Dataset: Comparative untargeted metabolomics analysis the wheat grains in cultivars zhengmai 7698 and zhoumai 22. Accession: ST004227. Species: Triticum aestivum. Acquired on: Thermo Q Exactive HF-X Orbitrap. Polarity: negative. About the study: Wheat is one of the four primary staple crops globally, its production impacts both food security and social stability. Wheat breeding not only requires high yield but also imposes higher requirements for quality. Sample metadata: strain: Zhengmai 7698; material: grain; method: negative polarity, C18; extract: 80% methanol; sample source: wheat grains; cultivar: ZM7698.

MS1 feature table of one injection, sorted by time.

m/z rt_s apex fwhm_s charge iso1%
635.126 570 1.3e6 5 - -
363.177 570 1.2e6 4 - -
889.105 570 1.2e6 5 1 34
543.151 570 1.2e6 5 - -
567.139 570 1.6e6 5 - -
703.114 570 1.2e6 5 - -
357.159 571 1.0e6 5 - -
327.290 571 1.7e6 5 1 23
450.328 571 1.3e6 9 - -
447.252 571 1.3e6 6 - -
551.260 573 5.5e6 5 1 26
619.422 573 2.4e6 15 1 40
619.248 573 2.2e6 5 1 24
687.235 573 1.5e6 5 1 29
546.281 573 6.0e6 5 1 29
449.325 573 4.0e6 11 - -
459.312 573 2.1e6 5 1 32
614.269 573 2.0e6 4 1 25
623.272 573 1.8e6 5 - -
682.256 573 1.4e6 4 1 27
413.327 573 1.2e6 8 - -
367.128 574 1.3e6 8 - -
770.309 574 1.0e6 5 - -
395.316 574 3.7e6 8 1 26
634.334 574 3.6e6 5 1 31
702.321 574 1.8e6 5 1 34
326.270 574 1.5e6 5 - -
282.252 575 2.0e6 7 - -
517.338 575 2.0e6 6 1 35
1103.650 576 8.1e6 4 1 59
397.332 576 5.2e6 6 1 26
481.259 576 3.6e6 5 1 24
818.556 576 2.7e6 15 1 64
1375.598 576 1.9e6 5 1 89
1321.888 576 1.9e6 6 1 94
1017.246 576 1.7e6 9 - -
598.289 576 1.5e6 6 1 34
465.320 576 1.5e6 5 - -
1443.585 576 1.4e6 6 1 73
1061.678 576 1.4e6 4 1 74
606.308 576 1.3e6 5 - -
584.357 576 1.3e6 5 - -
1171.638 577 6.9e6 4 1 62
530.302 577 6.2e6 5 1 22
1239.624 577 4.7e6 5 1 55
1307.612 577 3.1e6 5 1 71
409.236 577 2.6e6 6 1 25
548.297 577 2.5e6 6 1 22
224.069 577 1.9e6 5 - -
666.278 577 1.4e6 6 - -
880.268 577 8.1e6 9 1 38
366.125 577 6.0e6 8 - -
1480.942 577 3.2e6 8 1 94
221.599 577 1.3e6 6 - -
874.252 577 1.1e6 6 - -
1153.220 577 1.0e6 9 - -
378.301 578 6.8e6 5 1 24
948.256 578 6.4e6 9 1 42
1016.243 578 5.2e6 9 - -
540.565 578 2.0e6 6 1 23
522.284 578 2.0e6 6 - -
491.322 578 1.6e6 4 - -
1007.592 578 1.2e6 19 - -
453.265 578 5.3e6 4 1 28
1084.230 578 3.8e6 9 1 32
457.332 578 3.2e6 4 1 31
817.625 578 2.8e6 6 1 48
772.626 578 2.6e6 6 1 33
323.259 578 1.9e6 4 - -
584.526 578 1.2e6 4 - -
473.364 578 1.1e6 4 - -
796.632 578 1.1e6 6 1 56
121.028 579 6.6e6 15 - -
677.376 579 3.3e6 19 1 39
1000.737 579 3.1e6 7 - -
109.513 579 3.0e6 12 - -
626.573 579 2.6e6 6 1 51
1152.217 579 2.0e6 10 - -
975.582 579 1.9e6 18 1 55
109.515 579 1.7e6 18 - -
109.624 579 1.7e6 12 - -
445.405 579 1.5e6 5 1 33
104.401 579 1.5e6 12 - -
353.342 579 1.4e6 5 - -
465.341 579 1.3e6 6 1 41
666.604 579 1.3e6 6 1 43
1220.205 579 1.3e6 11 - -
471.312 580 3.9e6 5 1 31
1055.604 580 2.3e6 20 - -
417.338 580 2.1e6 4 1 34
327.290 580 1.8e6 5 - -
449.311 580 1.3e6 4 - -
299.259 580 1.1e6 5 - -
1039.579 580 2.1e6 5 1 69
278.220 581 1.6e6 5 - -
1054.602 581 6.5e6 20 - -
345.205 581 1.9e6 5 - -
297.243 582 5.4e6 6 1 22
707.264 584 3.0e6 6 1 35
1121.585 584 2.8e6 10 1 57
775.252 584 2.2e6 5 1 36
843.240 584 1.5e6 5 - -
911.227 584 1.1e6 5 - -
639.277 584 7.9e6 6 1 30
447.252 584 3.6e6 6 1 22
597.305 585 4.8e6 6 1 31
374.907 585 2.4e6 23 - -
510.882 585 2.3e6 22 - -
578.869 585 2.0e6 22 - -
483.214 587 6.0e6 4 1 26
619.188 587 1.3e6 4 - -
525.167 587 1.3e6 5 - -
890.540 587 1.2e6 5 1 57
619.248 588 3.6e6 8 1 24
687.235 588 2.5e6 8 1 28
370.296 588 1.9e6 6 1 23
551.201 588 1.8e6 4 - -
646.857 588 1.6e6 21 - -
457.180 588 1.3e6 5 - -
823.210 588 1.1e6 7 - -
321.205 588 4.8e6 6 1 20
634.334 588 4.6e6 8 1 33
702.322 588 2.7e6 7 1 33
718.856 588 2.6e6 22 - -
362.941 588 1.9e6 45 - -
755.224 588 1.8e6 8 1 25
770.310 588 1.5e6 7 - -
838.297 588 1.3e6 8 - -
554.516 589 4.9e6 6 1 40
600.521 589 4.3e6 6 1 43
353.248 589 2.3e6 5 1 29
793.864 589 1.3e6 18 - -
446.377 590 4.4e6 10 1 33
754.503 590 3.9e6 23 1 51
301.217 590 3.7e6 5 1 27
585.328 590 1.7e6 7 1 52
1193.828 590 1.1e6 5 1 86
445.405 590 6.4e6 7 1 34
471.312 590 6.2e6 5 1 32
397.135 590 2.6e6 18 1 23
457.296 590 2.3e6 5 1 39
659.365 590 2.3e6 19 - -
583.495 590 1.7e6 5 1 39
397.312 590 1.6e6 5 - -
1423.887 590 1.5e6 5 1 106
352.286 590 1.0e6 5 - -
381.337 591 4.0e6 8 1 22
299.259 591 3.0e6 5 1 21
589.426 591 2.2e6 9 1 38
771.520 591 2.1e6 9 1 59
367.264 591 2.1e6 6 1 36
427.322 591 1.5e6 6 - -
1004.621 591 1.4e6 4 1 54
461.364 591 1.4e6 4 - -
294.953 591 1.4e6 47 - -
299.223 591 1.2e6 5 - -
269.249 591 1.1e6 6 - -
1347.907 591 1.0e6 5 1 69
816.621 591 8.0e6 8 1 49
281.249 591 5.4e6 7 1 25
459.312 591 4.6e6 5 1 27
271.228 591 3.4e6 8 1 18
299.026 591 2.7e6 5 - -
152.995 591 2.0e6 7 - -
225.007 591 2.0e6 6 - -
373.045 591 1.9e6 6 - -
483.070 591 1.5e6 5 - -
769.503 591 1.1e6 8 - -
429.338 591 1.1e6 5 - -
766.540 592 8.2e6 9 - -
712.493 592 4.5e6 9 1 53
417.338 592 3.6e6 7 1 29
802.561 592 2.7e6 11 1 45
227.201 592 2.6e6 7 - -
293.180 592 2.3e6 13 - -
459.348 592 1.9e6 5 - -
507.272 592 1.4e6 8 - -
491.410 592 1.4e6 6 - -
690.879 592 1.4e6 9 - -
690.508 592 1.3e6 15 - -
221.608 592 1.3e6 6 - -
788.546 592 1.3e6 6 1 43
309.174 592 1.1e6 12 - -
495.310 592 1.0e6 4 - -
387.291 592 5.7e6 4 1 25
582.881 592 5.6e6 22 - -
768.554 592 3.6e6 9 1 40
831.504 592 3.3e6 9 1 51
804.576 592 3.2e6 9 1 51
326.269 592 2.4e6 8 - -
353.306 592 2.3e6 10 1 27
477.224 592 1.8e6 8 - -
367.285 592 1.4e6 5 - -
815.499 592 1.4e6 6 - -
1264.834 592 1.0e6 5 - -
796.631 592 1.0e6 8 - -
411.327 593 3.3e6 5 1 27
283.264 593 2.3e6 8 - -
343.265 593 1.9e6 5 - -
562.899 593 1.5e6 20 - -
